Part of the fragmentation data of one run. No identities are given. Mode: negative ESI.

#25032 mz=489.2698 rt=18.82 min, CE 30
strong (>30%): 59.0140 61.9880 75.9207 87.0090 90.0604
medium (5-30%): 62.9384

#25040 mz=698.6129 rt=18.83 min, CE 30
strong (>30%): 88.0402 281.2473 366.3841 384.3575 385.3627 411.3960 412.3922 413.3902 427.3988 437.4155 455.4269 456.4316 467.4323 469.4299 662.6249
medium (5-30%): 247.9181

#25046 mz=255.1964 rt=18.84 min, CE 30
strong (>30%): 255.1987
medium (5-30%): 173.0456

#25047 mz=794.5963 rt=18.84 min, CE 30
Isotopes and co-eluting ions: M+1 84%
strong (>30%): 86.0623 100.9341 158.9762 302.9742 394.2682 434.2352 599.5877

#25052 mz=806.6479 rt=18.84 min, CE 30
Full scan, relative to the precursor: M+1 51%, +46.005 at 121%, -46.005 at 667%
strong (>30%): 135.0413 141.0170 167.8920 239.0186 533.0909 595.2451

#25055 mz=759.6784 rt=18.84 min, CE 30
strong (>30%): 279.2330 303.2329 305.2480
medium (5-30%): 152.9957 277.2165 304.2345 306.2530 439.2267 699.6615
weak (<5%): 239.0315 275.2000 697.6590

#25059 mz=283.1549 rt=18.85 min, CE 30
strong (>30%): 283.2643
weak (<5%): 283.1570 283.1980

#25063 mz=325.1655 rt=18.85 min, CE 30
strong (>30%): 78.0301 261.1111 325.1676

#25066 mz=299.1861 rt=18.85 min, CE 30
strong (>30%): 59.0137 87.0090 217.0033

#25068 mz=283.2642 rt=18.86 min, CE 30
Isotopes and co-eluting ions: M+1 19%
strong (>30%): 283.2642
weak (<5%): 201.0244

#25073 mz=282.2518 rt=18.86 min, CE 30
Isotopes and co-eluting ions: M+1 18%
strong (>30%): 282.2513
medium (5-30%): 53.8123 201.0256

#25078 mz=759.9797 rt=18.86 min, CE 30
strong (>30%): 303.2330 305.2489
medium (5-30%): 152.9957 259.2419 275.2006 277.2170 279.2336 303.2747 304.2367 306.2532 439.2262 699.6674
weak (<5%): 273.8210 278.2208 361.0790 441.2393

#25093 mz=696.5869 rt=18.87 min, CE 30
strong (>30%): 411.3852 636.6305
medium (5-30%): 241.2179 253.2186 270.2460 337.3495 365.3790 383.3555 392.3883 408.3864 410.4034 426.3911 438.3957 454.4269 466.4272 604.6049 637.6349 678.6427
weak (<5%): 281.2484 349.3503 393.3839 412.3858 588.6140 644.4139

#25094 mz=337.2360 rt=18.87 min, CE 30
strong (>30%): 255.2318
medium (5-30%): 58.0035 59.0138 133.8267

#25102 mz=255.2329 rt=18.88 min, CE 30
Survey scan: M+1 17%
strong (>30%): 255.2327
weak (<5%): 173.0454

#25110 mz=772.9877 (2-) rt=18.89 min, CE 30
strong (>30%): 303.2328 305.2480
medium (5-30%): 152.9958 304.2364 306.2525 439.2264
weak (<5%): 259.2430 440.2323 441.2409 1241.7357

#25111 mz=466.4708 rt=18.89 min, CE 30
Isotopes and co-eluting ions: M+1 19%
strong (>30%): 466.4706
medium (5-30%): 59.0138 61.9884

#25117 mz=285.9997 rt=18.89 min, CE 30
strong (>30%): 59.0139
medium (5-30%): 53.9228

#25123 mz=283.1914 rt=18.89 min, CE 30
strong (>30%): 201.0251

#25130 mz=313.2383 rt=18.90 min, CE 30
strong (>30%): 59.0137 91.0219 313.2404

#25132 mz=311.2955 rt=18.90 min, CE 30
strong (>30%): 223.2076 311.2975
medium (5-30%): 136.9958

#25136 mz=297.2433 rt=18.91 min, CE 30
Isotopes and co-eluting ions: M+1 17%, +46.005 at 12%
strong (>30%): 297.2441
medium (5-30%): 121.0294

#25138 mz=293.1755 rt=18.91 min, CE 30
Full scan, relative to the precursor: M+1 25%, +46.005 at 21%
strong (>30%): 193.1597 249.1865 293.1781
medium (5-30%): 231.0499

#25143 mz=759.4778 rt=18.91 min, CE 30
strong (>30%): 303.2332 305.2496
medium (5-30%): 121.0293 152.9963 226.8566 277.2175 279.2342 304.2363 439.2245 698.6517

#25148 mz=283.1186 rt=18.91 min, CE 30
strong (>30%): 201.0233

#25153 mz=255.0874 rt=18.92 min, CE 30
strong (>30%): 128.8425

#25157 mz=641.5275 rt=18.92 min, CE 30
strong (>30%): 94.9971 117.2965 242.3438 248.5480 543.0560

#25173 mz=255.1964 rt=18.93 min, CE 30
strong (>30%): 255.1984
medium (5-30%): 173.0455

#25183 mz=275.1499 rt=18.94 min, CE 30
strong (>30%): 57.0346 59.0140 72.8918 143.0719

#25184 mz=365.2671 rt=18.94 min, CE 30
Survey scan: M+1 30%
strong (>30%): 283.2646
medium (5-30%): 58.6019 66.2152 66.7195 67.5782 85.5114 110.7295 137.7946 260.9659 365.2646

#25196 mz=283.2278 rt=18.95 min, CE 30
strong (>30%): 201.0258

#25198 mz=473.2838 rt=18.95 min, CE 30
strong (>30%): 473.2802
medium (5-30%): 51.0594 59.0139 87.0089 285.7701 399.0287 405.8203 433.8594

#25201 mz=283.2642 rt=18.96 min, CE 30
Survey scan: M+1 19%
strong (>30%): 283.2642
weak (<5%): 201.0249

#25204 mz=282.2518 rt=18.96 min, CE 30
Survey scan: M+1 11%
strong (>30%): 282.2518
medium (5-30%): 51.8775 57.5176 60.1244 102.0083 168.9033

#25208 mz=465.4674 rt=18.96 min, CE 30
strong (>30%): 59.0138 405.2875 465.4701
medium (5-30%): 61.9884 65.0433

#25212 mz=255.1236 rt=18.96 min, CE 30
strong (>30%): 255.2327
medium (5-30%): 255.1984
weak (<5%): 255.1234 255.1620 255.2588

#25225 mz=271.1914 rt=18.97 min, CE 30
strong (>30%): 59.0138 87.0090 271.1934

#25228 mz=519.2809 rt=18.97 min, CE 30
strong (>30%): 57.0351 59.0139 63.7122 91.8444 126.2435 397.9755

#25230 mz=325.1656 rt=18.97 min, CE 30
strong (>30%): 64.0547 106.0165 283.1729

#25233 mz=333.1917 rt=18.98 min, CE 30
strong (>30%): 59.0139 61.9886 87.0092
medium (5-30%): 51.9153

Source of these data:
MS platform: Thermo Orbitrap ID-X Tribrid
Sample: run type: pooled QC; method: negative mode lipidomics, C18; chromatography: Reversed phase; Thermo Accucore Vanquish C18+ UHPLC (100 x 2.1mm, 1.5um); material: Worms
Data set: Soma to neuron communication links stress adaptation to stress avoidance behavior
